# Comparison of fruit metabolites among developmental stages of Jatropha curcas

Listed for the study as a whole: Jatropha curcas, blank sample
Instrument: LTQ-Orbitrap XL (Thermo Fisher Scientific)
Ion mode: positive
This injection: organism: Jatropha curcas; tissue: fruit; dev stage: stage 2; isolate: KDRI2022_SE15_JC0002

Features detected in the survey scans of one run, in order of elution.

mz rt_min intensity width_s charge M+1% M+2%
409.235 40.85 6.7e4 13 1 19 -
819.415 41.19 7.6e4 391 - - -
277.216 41.22 5.6e5 11 1 20 -
330.264 41.22 4.0e5 11 1 21 -
647.449 41.22 1.7e5 11 1 41 9
351.193 41.22 1.3e5 11 1 16 -
196.609 41.22 6.4e4 13 2 24 -
672.416 41.25 1.7e5 13 1 33 6
393.261 41.25 1.6e5 13 1 22 -
655.390 41.25 7.7e4 13 1 47 -
353.269 41.28 4.3e5 24 1 21 3
677.372 41.28 9.7e4 13 1 35 -
493.337 41.28 6.4e4 11 1 25 -
235.175 41.38 8.6e4 44 - - -
269.175 41.41 2.8e5 11 1 17 -
351.253 41.41 1.8e5 11 - - -
332.279 41.41 1.6e5 13 1 23 -
354.261 41.41 1.4e5 15 1 23 -
409.256 41.41 1.4e5 11 1 21 -
425.230 41.41 9.0e4 11 1 17 -
404.301 41.41 7.2e4 11 - - -
515.321 41.44 1.3e5 13 1 23 -
553.277 41.44 7.3e4 13 1 34 -
369.263 41.44 6.9e4 13 1 35 -
532.348 41.47 3.9e5 13 1 26 3
537.303 41.47 1.7e5 13 1 31 -
288.253 41.47 1.2e5 11 1 16 -
310.235 41.47 7.7e4 11 - - -
497.311 41.50 6.8e4 13 1 32 -
398.288 41.59 1.1e5 11 1 17 -
376.306 41.59 7.2e4 13 1 19 -
310.238 41.62 5.2e5 11 1 16 -
331.167 41.62 4.1e5 9 1 16 6
293.204 41.62 3.2e5 12 1 21 -
602.442 41.62 2.5e5 11 1 36 8
814.487 41.62 1.5e5 13 1 47 12
293.198 41.62 1.3e5 13 1 15 -
623.365 41.62 8.2e4 11 1 39 15
915.567 41.62 7.9e4 13 1 66 -
311.222 41.65 1.4e5 16 1 24 -
639.335 41.65 1.1e5 13 1 46 15
312.185 41.65 7.3e4 13 2 46 -
294.220 41.65 6.4e4 13 - - -
293.218 41.68 3.1e5 12 1 18 35
293.202 41.68 2.5e5 11 1 27 -
186.596 41.68 1.3e5 18 2 25 -
293.194 41.68 1.3e5 13 1 16 -
293.235 41.68 8.7e4 13 - - -
293.186 41.68 8.3e4 11 1 17 -
421.295 41.68 7.1e4 12 1 20 -
853.477 41.68 6.5e4 11 1 53 -
561.273 41.71 3.1e5 14 1 30 6
579.283 41.77 4.6e5 14 1 29 3
596.310 41.77 3.7e5 16 1 30 6
601.265 41.77 1.2e5 16 1 32 -
395.279 41.79 1.1e5 14 1 17 -
409.256 41.82 1.2e5 10 1 26 -
571.435 41.82 9.8e4 9 1 36 -
404.300 41.82 8.1e4 10 1 29 -
269.175 41.82 6.7e4 12 - - -
425.230 41.82 6.6e4 10 1 16 -
594.451 41.85 1.3e5 9 1 40 -
178.598 41.85 6.4e4 14 2 17 -
341.250 41.94 8.8e4 35 1 21 -
337.177 41.97 7.4e4 16 1 21 -
315.196 41.97 7.2e4 13 - - -
295.227 42.03 4.7e5 11 1 21 -
313.237 42.03 3.7e5 11 1 20 -
487.297 42.03 6.8e4 32 1 36 -
335.219 42.06 1.7e5 12 1 16 -
553.425 42.12 6.3e5 9 1 39 8
249.206 42.12 2.0e5 833 - - -
391.245 42.15 5.1e5 13 1 24 -
407.219 42.18 1.3e5 14 1 25 9
569.420 42.24 1.3e5 9 1 40 -
311.222 42.24 9.1e4 25 1 22 -
605.496 42.27 7.5e4 19 1 33 -
334.238 42.30 1.6e5 21 1 24 -
585.415 42.30 6.9e4 9 1 43 -
458.311 42.46 2.9e5 12 1 24 -
423.274 42.46 2.5e5 12 1 25 -
405.263 42.46 1.1e5 12 1 21 -
463.266 42.46 1.1e5 12 1 26 -
479.240 42.46 7.7e4 14 1 22 -
502.314 42.49 1.3e5 35 1 23 -
1053.057 42.49 6.3e4 31 2 71 -
313.274 42.53 4.4e5 37 - - -
235.186 42.53 6.8e4 56 1 16 -
467.277 42.56 5.6e5 37 1 24 4
507.269 42.56 2.7e5 38 1 26 -
1119.727 42.56 9.3e4 526 - - -
523.243 42.56 8.7e4 38 1 25 -
969.568 42.56 7.2e4 27 1 47 -
331.188 42.59 9.4e4 13 1 20 -
309.206 42.59 8.0e4 12 1 13 -
315.195 42.62 3.7e5 11 1 19 -
449.266 42.62 1.1e5 35 1 28 -
369.263 42.62 6.9e4 13 1 26 -
314.277 42.65 9.2e4 35 - - -
171.149 42.69 1.6e5 586 - - -
503.277 42.72 6.9e4 58 1 24 -
325.237 42.81 3.1e5 11 1 20 -
347.219 42.81 8.6e4 13 1 21 -
579.293 42.91 1.6e5 19 1 29 -
337.274 42.91 9.9e4 23 1 19 -
614.330 42.91 9.3e4 21 1 37 -
619.285 42.91 9.2e4 17 1 31 -
597.303 42.94 4.2e5 19 1 30 6
423.274 43.10 2.7e5 13 1 26 -
458.311 43.10 1.2e5 13 1 29 -
405.263 43.10 1.1e5 13 1 27 -
513.306 43.13 4.4e5 11 1 26 2
548.343 43.13 2.2e5 11 1 27 -
553.298 43.13 9.4e4 11 1 32 -
531.316 43.13 8.2e4 11 1 21 -
102.128 43.29 1.5e5 135 - - -
235.175 43.29 8.2e4 15 - - -
818.914 43.32 1.5e5 605 - - -
407.279 43.35 9.1e4 11 1 29 -
534.364 43.41 7.0e4 14 1 34 -
476.277 43.44 1.7e5 23 1 25 -
551.853 43.44 7.3e4 322 - - -
315.193 43.53 6.0e5 18 1 16 -
607.397 43.53 1.6e5 14 1 39 9
331.167 43.53 1.4e5 16 1 15 -
171.102 43.53 7.6e4 11 - - -
275.201 43.55 5.6e5 18 1 18 1
393.240 43.61 2.1e5 53 1 24 -
546.613 43.61 6.3e4 38 - - -
102.128 43.65 1.4e5 23 - - -
579.535 43.65 6.6e4 310 - - -
342.264 43.67 3.2e5 13 - - -
325.237 43.67 2.2e5 22 1 20 -
363.193 43.67 1.3e5 11 1 23 -
235.175 43.77 9.2e4 26 - - -
818.412 43.80 2.0e5 603 - - -
423.274 43.80 9.6e4 18 1 25 -
811.919 43.83 2.9e5 603 - - -
295.227 43.86 2.1e5 13 1 18 -
597.303 43.86 1.0e5 44 1 28 -
235.185 43.86 9.0e4 69 - - -
506.324 43.92 3.8e5 16 1 23 3
528.306 43.98 6.6e4 16 1 27 -
557.456 44.04 2.4e5 15 1 38 9
353.269 44.10 1.1e5 11 - - -
393.261 44.10 7.2e4 13 1 26 -
327.078 44.16 8.5e4 11 1 15 -
788.607 44.19 8.1e4 380 - - -
333.203 44.29 8.9e4 15 1 19 -
235.176 44.29 6.3e4 13 - - -
786.601 44.32 6.2e5 421 1 48 -
277.216 44.32 1.4e5 17 1 20 -
336.253 44.32 9.3e4 18 1 18 -
1103.703 44.32 7.5e4 1627 - - -
607.511 44.32 6.4e4 18 1 34 -
321.242 44.35 3.9e5 11 1 22 -
480.308 44.41 1.1e5 17 1 20 -
393.261 44.41 8.6e4 15 1 21 -
353.269 44.44 1.6e5 13 1 25 -
102.128 44.57 1.7e5 88 - - -
244.191 44.60 8.2e4 58 1 15 -
415.198 44.66 6.4e4 15 - - -
235.175 44.69 6.8e4 63 - - -
546.278 44.72 1.2e5 346 - - -
293.211 44.75 1.9e5 13 1 19 -
327.253 44.79 1.2e5 11 1 18 -
365.269 44.91 6.6e4 13 1 27 -
423.310 44.94 5.8e5 17 1 29 2
463.303 44.94 1.7e5 15 1 25 -
235.176 44.94 7.7e4 28 - - -
277.216 45.00 5.2e5 14 1 19 -
545.944 45.00 1.4e5 468 - - -
358.368 45.00 9.8e4 79 - - -
336.253 45.03 1.4e5 13 1 18 -
317.209 45.24 2.2e5 11 1 17 -
1039.673 45.27 7.3e4 18 1 67 20
542.322 45.33 1.2e5 29 1 26 -
349.235 45.39 2.9e5 13 1 20 -
344.280 45.39 8.7e4 15 1 34 -
551.351 45.45 1.1e5 325 - - -
327.253 45.64 8.6e4 16 1 21 -
235.175 45.66 8.4e4 46 - - -
317.209 45.69 2.6e5 13 1 18 -
541.615 45.72 1.3e5 499 - - -
235.186 45.91 9.2e4 62 1 16 -
316.285 45.94 7.0e4 15 1 18 -
353.269 46.22 1.1e5 11 1 21 -
261.170 46.29 7.6e4 11 1 16 -
235.175 46.32 6.3e4 69 - - -
507.272 46.38 1.1e5 26 1 22 -
437.266 46.66 3.0e5 43 1 25 -
419.256 46.66 6.6e4 46 1 27 -
393.240 46.85 6.7e5 41 1 22 2
295.227 46.85 1.7e5 13 1 18 -
411.251 46.85 9.3e4 37 - - -
279.159 47.09 1.3e5 24 1 18 -
843.479 47.09 7.3e4 37 1 50 -
887.445 47.12 1.2e5 43 - - -
471.191 47.12 8.2e4 71 1 21 11
1026.530 47.19 1.8e5 47 - - -
1297.692 47.19 1.5e5 28 1 71 25
450.262 47.22 5.8e5 53 1 23 2
1041.509 47.22 1.1e5 43 1 59 20
847.452 47.22 7.5e4 24 1 44 -
1027.031 47.32 1.9e5 49 - - -
1027.532 47.35 1.1e5 51 - - -
236.165 47.38 2.1e5 15 1 16 -
235.175 47.41 7.5e4 57 - - -
297.242 47.44 3.2e5 14 1 17 -
279.232 47.44 1.2e5 14 1 21 -
235.184 47.44 9.2e4 65 - - -
338.269 47.44 6.4e4 12 1 24 -
455.217 47.67 2.5e5 64 1 21 -
520.340 47.70 4.3e5 43 1 28 5
745.520 47.70 1.0e5 12 1 38 11
196.111 47.70 8.3e4 18 2 25 -
647.543 47.73 2.2e5 11 1 44 7
261.221 47.73 2.0e5 51 1 20 -
959.828 47.73 1.5e5 11 1 71 25
204.098 47.79 6.7e4 16 - - -
291.232 47.91 2.6e5 11 1 19 -
235.175 48.10 7.4e4 17 - - -
226.159 48.13 1.0e5 13 1 21 -
353.269 48.35 2.5e5 13 1 22 -
541.281 48.51 4.2e5 501 - - -
392.288 48.51 7.6e4 43 - - -
391.284 48.60 3.0e5 53 - - -
235.176 48.79 7.8e4 26 - - -
235.175 48.88 7.5e4 52 - - -
327.271 49.07 1.3e5 115 - - -
307.227 49.10 2.2e5 11 1 15 -
235.186 49.10 8.9e4 36 1 16 -
102.091 49.23 5.9e5 38 - - -
415.225 49.51 2.9e5 48 1 23 2
293.248 49.61 8.5e4 13 1 21 -
324.290 49.67 7.0e4 12 1 23 -
102.091 49.70 5.4e5 17 - - -
235.175 49.96 7.8e4 19 - - -
235.175 49.99 6.9e4 53 - - -
228.232 50.05 8.5e4 17 1 15 -
355.285 50.24 4.9e5 13 1 22 -
649.559 50.24 4.9e5 13 1 42 9
961.844 50.24 4.5e5 13 1 68 18
102.091 50.42 4.6e5 54 - - -
1098.887 50.44 1.1e5 30 1 80 31
643.588 50.47 1.0e5 231 1 40 -
1370.091 50.47 7.2e4 14 1 80 41
885.791 50.50 2.0e5 8 1 63 18
937.863 50.50 1.0e5 12 1 61 22
267.268 50.50 6.3e4 19 1 19 -
228.196 50.53 1.1e5 169 - - -
650.627 50.53 7.0e4 14 1 43 -
607.266 50.56 7.1e4 338 1 39 -
235.175 50.70 7.1e4 19 - - -
424.364 50.73 6.8e4 14 1 21 -
309.243 50.79 8.9e4 21 1 26 -
235.175 50.87 7.7e4 39 - - -
102.091 50.96 3.6e5 16 - - -
235.176 51.05 7.4e4 17 - - -
102.091 51.13 3.7e5 15 - - -
235.176 51.19 8.5e4 15 - - -
338.334 51.19 6.8e4 40 - - -
693.380 51.27 1.1e5 14 1 66 14
650.627 51.27 8.3e4 51 - - -
310.311 51.30 4.3e5 37 1 22 2
675.677 51.30 6.9e4 30 1 51 -
338.352 51.33 6.9e4 25 1 23 -
340.349 51.39 2.0e5 49 - - -
102.091 51.64 3.4e5 47 - - -
610.185 51.64 1.6e5 65 - - -
344.316 51.64 8.3e4 17 1 19 -
170.097 51.78 9.9e4 500 - - -
337.238 51.93 1.3e5 22 1 22 -
280.264 51.93 8.4e4 15 1 19 -
284.295 51.99 4.7e5 36 1 21 2
1287.173 52.08 7.8e4 391 - - -
235.175 52.11 9.9e4 40 - - -
1286.170 52.20 7.6e4 389 - - -
171.149 52.38 1.6e5 304 - - -
235.175 52.51 8.3e4 27 - - -
607.292 52.54 2.8e5 22 1 37 7
607.256 52.60 3.1e5 13 1 34 9
104.107 52.78 9.0e4 9 - - -
699.596 52.81 4.1e5 183 1 41 10
308.001 52.81 2.1e5 402 1 14 91
102.128 52.81 1.7e5 463 - - -
685.635 52.81 1.3e5 349 - - -
625.276 52.81 1.1e5 29 1 32 -
650.627 52.81 8.3e4 13 1 47 -
773.615 52.81 8.2e4 33 1 52 -
569.420 52.81 7.3e4 11 1 35 -
937.863 52.81 6.7e4 16 1 56 17
363.290 52.87 8.9e4 17 1 24 -
439.306 52.93 9.0e4 13 1 24 -
336.326 53.00 9.5e4 34 - - -
102.128 53.06 1.4e5 9 - - -
235.175 53.38 1.1e5 36 - - -
602.442 53.51 8.3e4 11 1 37 -
585.416 53.51 6.8e4 13 1 39 -
235.175 53.70 1.1e5 34 - - -
378.042 53.97 9.3e4 150 - - -
235.176 54.53 1.2e5 39 - - -
235.186 54.86 1.3e5 13 1 13 -
235.175 54.86 1.1e5 31 - - -
365.269 55.13 2.7e5 18 1 23 2
235.176 55.22 1.4e5 10 - - -
235.175 55.33 9.7e4 26 - - -
236.178 55.33 8.6e4 307 - - -
282.279 56.22 5.5e5 18 1 19 2
256.264 56.22 3.8e5 27 1 17 2
236.178 56.43 8.3e4 40 - - -
171.149 56.48 1.4e5 30 - - -
235.175 56.51 9.9e4 52 - - -
663.454 56.57 2.3e5 41 - - -
593.276 56.63 2.2e5 18 1 35 6
897.628 56.66 1.0e5 43 1 57 -
664.458 56.69 1.0e5 43 1 23 -
237.187 56.75 1.4e5 398 1 4 -
708.512 56.75 6.8e4 41 1 44 -
621.271 56.84 4.1e5 7 1 37 7
821.908 56.87 6.4e4 34 - - -
146.980 56.91 4.2e5 6 - - -
